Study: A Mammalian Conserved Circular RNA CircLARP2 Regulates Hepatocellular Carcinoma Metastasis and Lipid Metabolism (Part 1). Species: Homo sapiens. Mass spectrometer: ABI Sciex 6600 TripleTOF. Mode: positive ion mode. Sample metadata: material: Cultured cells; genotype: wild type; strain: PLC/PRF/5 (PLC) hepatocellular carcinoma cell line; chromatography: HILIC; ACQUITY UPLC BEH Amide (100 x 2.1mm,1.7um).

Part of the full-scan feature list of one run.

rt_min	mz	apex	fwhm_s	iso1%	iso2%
0.84	287.1092	1.5e6	5	-	-
0.84	221.0180	1.4e6	5	-	-
0.84	260.0526	1.3e6	5	-	-
0.84	388.2531	1.2e6	5	-	-
0.85	249.0604	1.2e7	5	17	-
0.85	294.9382	3.3e6	3	-	-
0.85	362.9254	2.7e6	3	-	-
0.85	430.9127	2.6e6	3	-	-
0.85	232.8961	1.6e6	5	-	-
0.86	280.0913	1.1e7	5	-	-
0.86	242.9249	6.5e6	5	-	-
0.86	253.0676	2.9e6	5	-	-
0.86	446.8867	1.4e6	5	-	-
0.86	242.0183	1.3e6	5	-	-
0.88	210.0496	1.9e7	5	11	-
0.88	285.0937	1.7e7	5	10	27
0.88	271.1144	1.1e7	4	17	-
0.88	389.1130	8.0e6	4	-	-
0.88	303.1770	7.7e6	4	-	-
0.88	312.0398	7.6e6	5	-	-
0.88	202.0857	6.8e6	5	12	-
0.88	270.9769	5.9e6	3	-	-
0.88	347.2033	5.0e6	4	-	-
0.88	226.0234	4.4e6	4	20	-
0.88	269.0415	4.4e6	4	-	-
0.88	289.1615	4.3e6	3	-	-
0.88	219.1123	4.2e6	6	-	-
0.88	316.2112	4.1e6	7	-	-
0.88	411.0953	3.3e6	3	-	-
0.88	328.0139	3.2e6	4	-	-
0.88	244.0527	3.0e6	3	-	-
0.88	279.2036	3.0e6	3	-	-
0.88	265.0344	2.8e6	5	-	-
0.88	346.0241	2.8e6	4	-	-
0.88	599.3884	2.6e6	3	-	-
0.88	347.2296	2.6e6	4	-	-
0.88	234.1846	2.5e6	5	-	-
0.88	286.9509	2.4e6	4	-	-
0.88	405.2448	2.3e6	3	-	-
0.88	205.1306	2.0e6	3	-	-
0.88	239.1150	1.9e6	6	-	-
0.88	310.9120	1.8e6	6	-	-
0.88	356.0659	1.7e6	3	-	-
0.88	401.1631	1.6e6	3	-	-
0.88	248.1122	1.6e6	5	-	-
0.88	275.1459	1.5e6	5	-	-
0.88	378.8993	1.5e6	3	-	-
0.88	397.1286	1.4e6	4	-	-
0.88	217.0918	1.3e6	3	-	-
0.88	231.1197	1.3e6	5	-	-
0.88	291.1199	1.3e6	5	-	-
0.88	427.0690	1.2e6	4	-	-
0.89	431.0937	1.7e7	6	31	-
0.89	367.1313	1.6e7	5	21	-
0.89	306.2630	1.5e7	5	18	-
0.89	301.0676	1.0e7	5	15	-
0.89	317.1927	6.7e6	4	-	-
0.89	284.2188	5.2e6	4	-	-
0.89	335.1051	4.5e6	7	21	-
0.89	309.1257	4.4e6	7	20	-
0.89	296.0652	4.3e6	5	-	-
0.89	405.0869	3.5e6	3	-	-
0.89	328.2451	3.4e6	4	-	-
0.89	361.2189	3.0e6	3	-	-
0.89	319.1511	3.0e6	4	-	-
0.89	200.2004	2.7e6	4	-	-
0.89	363.2035	2.4e6	4	-	-
0.89	267.1856	2.4e6	3	-	-
0.89	305.1354	2.3e6	4	-	-
0.89	252.0921	2.3e6	6	-	-
0.89	363.1770	2.2e6	3	-	-
0.89	268.0960	2.2e6	5	-	-
0.89	344.1419	2.2e6	5	-	-
0.89	350.2891	2.0e6	3	-	-
0.89	377.1929	1.8e6	3	-	-
0.89	453.0758	1.8e6	4	-	-
0.89	375.2342	1.6e6	3	-	-
0.89	259.1510	1.4e6	4	-	-
0.89	263.1724	1.3e6	3	-	-
0.89	281.1950	1.3e6	4	-	-
0.89	245.1354	1.2e6	4	-	-
0.89	365.1565	1.2e6	5	-	-
0.90	239.0883	6.5e6	4	-	-
0.90	269.2007	4.8e6	6	25	-
0.90	469.0498	3.6e6	5	24	-
0.90	255.0624	3.5e6	4	-	-
0.90	333.1665	3.5e6	4	-	-
0.90	331.2079	2.1e6	7	-	-
0.90	295.1775	2.0e6	5	-	-
0.90	273.1665	1.6e6	4	-	-
0.90	300.1925	1.5e6	4	-	-
0.90	447.0885	1.4e6	4	-	-
0.90	266.1721	1.4e6	4	-	-
0.90	255.1310	1.3e6	4	-	-
0.92	217.1063	3.0e6	8	-	-
0.93	347.1825	1.6e6	5	-	-
0.95	334.2943	1.8e7	6	20	-
0.95	228.2316	6.2e6	8	15	-
0.95	312.2501	4.3e6	7	-	-
0.95	266.1509	3.1e6	6	-	-
